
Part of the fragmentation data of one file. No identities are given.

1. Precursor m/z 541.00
| m/z | rel. int. |
|---|---|
| 45.000 | 19 |
| 50.000 | 17 |
| 68.000 | 15 |
| 73.000 | 70 |
| 75.000 | 24 |
| 77.000 | 33 |
| 91.000 | 15 |
| 113.000 | 20 |
| 115.000 | 15 |
| 116.000 | 22 |
| 117.000 | 14 |
| 118.000 | 18 |
| 119.000 | 14 |
| 133.000 | 24 |
| 135.000 | 17 |
| 141.000 | 15 |
| 191.000 | 23 |
| 193.000 | 86 |
| 194.000 | 15 |
| 195.000 | 14 |
| 207.000 | 44 |
| 209.000 | 26 |
| 234.000 | 14 |
| 235.000 | 100 |
| 236.000 | 18 |
| 251.000 | 51 |
| 277.000 | 16 |
| 307.000 | 17 |

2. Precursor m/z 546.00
| m/z | rel. int. |
|---|---|
| 73.000 | 100 |
| 74.000 | 6 |
| 75.000 | 3 |
| 133.000 | 2 |
| 147.000 | 37 |
| 148.000 | 6 |
| 149.000 | 4 |
| 191.000 | 2 |
| 207.000 | 15 |
| 208.000 | 3 |
| 221.000 | 26 |
| 222.000 | 6 |
| 223.000 | 3 |
| 267.000 | 4 |
| 281.000 | 13 |
| 282.000 | 3 |
| 283.000 | 3 |
| 295.000 | 5 |
| 341.000 | 4 |
| 355.000 | 12 |
| 356.000 | 3 |
| 357.000 | 3 |
| 429.000 | 7 |
| 430.000 | 2 |

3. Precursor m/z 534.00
| m/z | rel. int. |
|---|---|
| 41.000 | 31 |
| 42.000 | 15 |
| 48.000 | 4 |
| 49.000 | 7 |
| 50.000 | 19 |
| 51.000 | 25 |
| 53.000 | 8 |
| 56.000 | 7 |
| 58.000 | 4 |
| 63.000 | 18 |
| 65.000 | 22 |
| 77.000 | 58 |
| 79.000 | 15 |
| 82.000 | 3 |
| 86.000 | 6 |
| 91.000 | 100 |
| 92.000 | 54 |
| 93.000 | 3 |

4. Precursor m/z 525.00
| m/z | rel. int. |
|---|---|
| 73.000 | 100 |
| 74.000 | 7 |
| 75.000 | 2 |
| 147.000 | 37 |
| 148.000 | 6 |
| 149.000 | 2 |
| 193.000 | 2 |
| 207.000 | 11 |
| 221.000 | 22 |
| 222.000 | 6 |
| 223.000 | 5 |
| 281.000 | 10 |
| 282.000 | 3 |
| 295.000 | 3 |
| 341.000 | 5 |
| 355.000 | 9 |
| 356.000 | 4 |
| 357.000 | 2 |
| 429.000 | 3 |
| 430.000 | 3 |

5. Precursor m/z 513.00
| m/z | rel. int. |
|---|---|
| 45.000 | 42 |
| 46.000 | 2 |
| 47.000 | 3 |
| 58.000 | 2 |
| 59.000 | 4 |
| 61.000 | 2 |
| 62.000 | 6 |
| 63.000 | 2 |
| 76.000 | 3 |
| 77.000 | 100 |
| 78.000 | 6 |
| 79.000 | 4 |

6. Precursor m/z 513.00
| m/z | rel. int. |
|---|---|
| 43.000 | 37 |
| 53.000 | 3 |
| 57.000 | 24 |
| 64.000 | 11 |
| 72.000 | 3 |
| 79.000 | 21 |
| 81.000 | 93 |
| 89.000 | 2 |
| 90.000 | 21 |
| 108.000 | 4 |
| 109.000 | 29 |
| 124.000 | 9 |
| 163.000 | 3 |
| 177.000 | 4 |
| 179.000 | 3 |
| 191.000 | 3 |
| 193.000 | 29 |
| 194.000 | 4 |
| 203.000 | 12 |
| 207.000 | 3 |
| 219.000 | 100 |
| 220.000 | 21 |
| 221.000 | 12 |

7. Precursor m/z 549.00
| m/z | rel. int. |
|---|---|
| 41.000 | 18 |
| 43.000 | 17 |
| 45.000 | 5 |
| 55.000 | 9 |
| 56.000 | 8 |
| 57.000 | 27 |
| 71.000 | 9 |
| 73.000 | 100 |
| 74.000 | 7 |
| 75.000 | 6 |
| 82.000 | 3 |
| 83.000 | 4 |
| 85.000 | 6 |
| 91.000 | 4 |
| 97.000 | 2 |
| 99.000 | 3 |
| 133.000 | 3 |
| 147.000 | 14 |
| 207.000 | 7 |
| 223.000 | 6 |
| 281.000 | 7 |
| 355.000 | 2 |

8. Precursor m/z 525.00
| m/z | rel. int. |
|---|---|
| 40.000 | 5 |
| 47.000 | 8 |
| 50.000 | 13 |
| 51.000 | 3 |
| 54.000 | 2 |
| 55.000 | 5 |
| 62.000 | 4 |
| 63.000 | 9 |
| 64.000 | 3 |
| 65.000 | 32 |
| 66.000 | 55 |
| 70.000 | 5 |
| 74.000 | 2 |
| 75.000 | 2 |
| 77.000 | 24 |
| 82.000 | 6 |
| 88.000 | 6 |
| 94.000 | 100 |
| 95.000 | 4 |
| 102.000 | 4 |
| 105.000 | 10 |
| 106.000 | 13 |
| 117.000 | 5 |

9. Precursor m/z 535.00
| m/z | rel. int. |
|---|---|
| 73.000 | 100 |
| 93.000 | 2 |
| 97.000 | 3 |
| 117.000 | 2 |
| 119.000 | 3 |
| 133.000 | 7 |
| 147.000 | 39 |
| 148.000 | 6 |
| 191.000 | 3 |
| 193.000 | 7 |
| 207.000 | 20 |
| 208.000 | 6 |
| 221.000 | 28 |
| 222.000 | 4 |
| 223.000 | 4 |
| 281.000 | 11 |
| 282.000 | 3 |
| 283.000 | 3 |
| 295.000 | 3 |
| 327.000 | 3 |
| 341.000 | 5 |
| 355.000 | 10 |
| 356.000 | 3 |
| 357.000 | 3 |
| 429.000 | 5 |
| 430.000 | 4 |

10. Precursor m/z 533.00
| m/z | rel. int. |
|---|---|
| 43.000 | 7 |
| 45.000 | 21 |
| 47.000 | 17 |
| 49.000 | 3 |
| 52.000 | 7 |
| 55.000 | 2 |
| 59.000 | 5 |
| 61.000 | 14 |
| 67.000 | 16 |
| 73.000 | 5 |
| 74.000 | 3 |
| 75.000 | 31 |
| 89.000 | 8 |
| 103.000 | 4 |
| 105.000 | 4 |
| 115.000 | 8 |
| 119.000 | 5 |
| 133.000 | 100 |
| 134.000 | 13 |
| 135.000 | 9 |
| 149.000 | 74 |
| 150.000 | 10 |
| 151.000 | 4 |

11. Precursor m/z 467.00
| m/z | rel. int. |
|---|---|
| 45.000 | 7 |
| 50.000 | 15 |
| 51.000 | 22 |
| 52.000 | 7 |
| 56.000 | 8 |
| 59.000 | 5 |
| 62.000 | 14 |
| 63.000 | 29 |
| 64.000 | 7 |
| 65.000 | 15 |
| 69.000 | 8 |
| 70.000 | 5 |
| 76.000 | 6 |
| 77.000 | 8 |
| 86.000 | 7 |
| 89.000 | 9 |
| 91.000 | 8 |
| 105.000 | 10 |
| 115.000 | 70 |
| 116.000 | 9 |
| 117.000 | 12 |
| 118.000 | 24 |
| 139.000 | 14 |
| 141.000 | 95 |
| 142.000 | 100 |
| 143.000 | 10 |
| 145.000 | 16 |
| 160.000 | 8 |

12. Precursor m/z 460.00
| m/z | rel. int. |
|---|---|
| 51.000 | 22 |
| 53.000 | 7 |
| 55.000 | 36 |
| 59.000 | 29 |
| 63.000 | 12 |
| 64.000 | 6 |
| 65.000 | 33 |
| 71.000 | 14 |
| 72.000 | 17 |
| 73.000 | 14 |
| 74.000 | 33 |
| 77.000 | 8 |
| 83.000 | 15 |
| 85.000 | 10 |
| 86.000 | 7 |
| 87.000 | 13 |
| 91.000 | 100 |
| 92.000 | 42 |
| 97.000 | 7 |
| 112.000 | 7 |
| 115.000 | 9 |
| 117.000 | 8 |
| 119.000 | 85 |
| 120.000 | 10 |
| 122.000 | 10 |
| 134.000 | 25 |
| 135.000 | 7 |
| 281.000 | 8 |
